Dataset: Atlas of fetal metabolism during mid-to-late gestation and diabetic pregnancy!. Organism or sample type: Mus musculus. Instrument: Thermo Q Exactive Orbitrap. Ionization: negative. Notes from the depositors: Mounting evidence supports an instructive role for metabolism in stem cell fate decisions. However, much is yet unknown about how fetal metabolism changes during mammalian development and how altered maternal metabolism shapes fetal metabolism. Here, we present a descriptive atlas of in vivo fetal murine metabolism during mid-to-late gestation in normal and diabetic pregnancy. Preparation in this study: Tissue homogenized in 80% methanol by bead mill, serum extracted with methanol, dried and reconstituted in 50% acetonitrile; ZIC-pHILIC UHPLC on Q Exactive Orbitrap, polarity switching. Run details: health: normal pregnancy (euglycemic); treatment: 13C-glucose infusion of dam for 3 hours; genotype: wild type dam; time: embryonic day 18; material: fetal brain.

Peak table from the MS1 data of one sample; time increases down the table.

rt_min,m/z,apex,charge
11.80,184.9420,1.3e4,-
11.80,301.0523,1.2e4,-
11.85,122.9655,1.7e5,-
11.85,222.9130,5.1e4,-
11.85,182.9786,4.9e4,-
11.85,184.9522,2.9e4,-
11.85,258.8896,1.7e4,-
11.85,116.9219,1.6e4,-
11.90,180.9560,5.8e4,-
11.90,74.9920,4.7e4,-
11.90,192.9173,3.0e4,-
11.90,268.0691,2.1e4,-
11.97,290.8917,4.6e4,-
11.97,206.9477,4.5e4,-
11.97,116.9400,2.8e4,-
11.97,312.0088,2.6e4,-
11.97,99.9238,2.5e4,-
11.97,345.1250,2.3e4,-
11.97,485.1948,1.9e4,-
11.97,174.9156,1.7e4,-
11.97,184.9360,1.7e4,-
11.97,116.9299,1.6e4,-
11.97,320.8928,1.5e4,-
11.97,148.9598,1.5e4,-
11.97,312.8999,1.3e4,-
11.97,184.8916,1.3e4,-
11.97,99.0065,1.3e4,-
11.97,270.8865,1.3e4,-
11.97,194.9126,1.3e4,-
11.97,367.1070,1.0e4,-
12.02,323.1434,1.2e5,1
12.02,196.9012,7.9e4,-
12.02,228.9297,6.7e4,-
12.02,273.8810,6.0e4,-
12.02,224.9136,5.7e4,-
12.02,166.9552,5.0e4,-
12.02,204.9111,4.6e4,-
12.02,176.9400,3.8e4,-
12.02,290.0271,3.2e4,-
12.02,350.8578,3.2e4,-
12.02,298.9111,3.1e4,-
12.02,274.8786,2.5e4,-
12.02,138.9084,2.4e4,-
12.02,156.9190,1.9e4,-
12.02,272.0167,1.9e4,-
12.02,307.9928,1.6e4,-
12.02,368.8682,1.4e4,-
12.02,144.9137,1.3e4,-
12.02,310.8752,1.2e4,-
12.08,114.9320,1.2e5,-
12.08,188.9372,1.1e5,-
12.08,192.9093,1.1e5,-
12.08,143.9135,1.0e5,-
12.08,156.9409,9.2e4,-
12.08,140.9634,8.4e4,1
12.08,118.9248,6.5e4,-
12.08,328.9224,4.5e4,-
12.08,246.9278,3.7e4,-
12.08,254.9171,3.1e4,-
12.08,264.9063,2.4e4,-
12.08,134.9709,2.3e4,-
12.08,244.9037,2.3e4,-
12.08,314.8838,2.1e4,-
12.08,316.8876,2.1e4,-
12.08,194.9381,2.0e4,-
12.08,294.9015,1.8e4,-
12.08,171.9580,1.5e4,-
12.08,214.9375,1.5e4,-
12.08,282.9041,1.4e4,-
12.08,134.8925,1.3e4,-
12.08,242.9118,1.3e4,-
12.08,377.9798,1.2e4,-
12.08,152.9691,1.1e4,-
12.08,132.9822,1.1e4,-
12.08,290.0144,1.0e4,-
12.08,354.8758,1.0e4,-
12.14,250.0346,6.9e4,-
12.14,140.9760,6.7e4,-
12.14,250.9456,5.6e4,-
12.14,138.9394,3.4e4,-
12.14,116.9124,2.6e4,-
12.14,194.9501,2.1e4,-
12.14,194.8743,1.8e4,-
12.14,280.9021,1.1e4,-
12.14,200.9398,1.1e4,-
12.14,244.8728,1.1e4,-
12.20,232.9226,5.4e4,-
12.20,183.0271,4.3e4,-
12.20,220.9341,2.3e4,-
12.20,215.0452,1.5e4,-
12.20,291.8915,1.1e4,-
12.25,94.9911,1.1e5,-
12.25,182.9553,9.8e4,-
12.25,154.9451,7.5e4,-
12.25,173.9554,5.8e4,-
12.25,174.9525,3.9e4,-
12.25,120.9702,3.6e4,-
12.25,309.0508,3.3e4,-
12.25,276.9298,2.8e4,-
12.25,357.0241,2.6e4,-
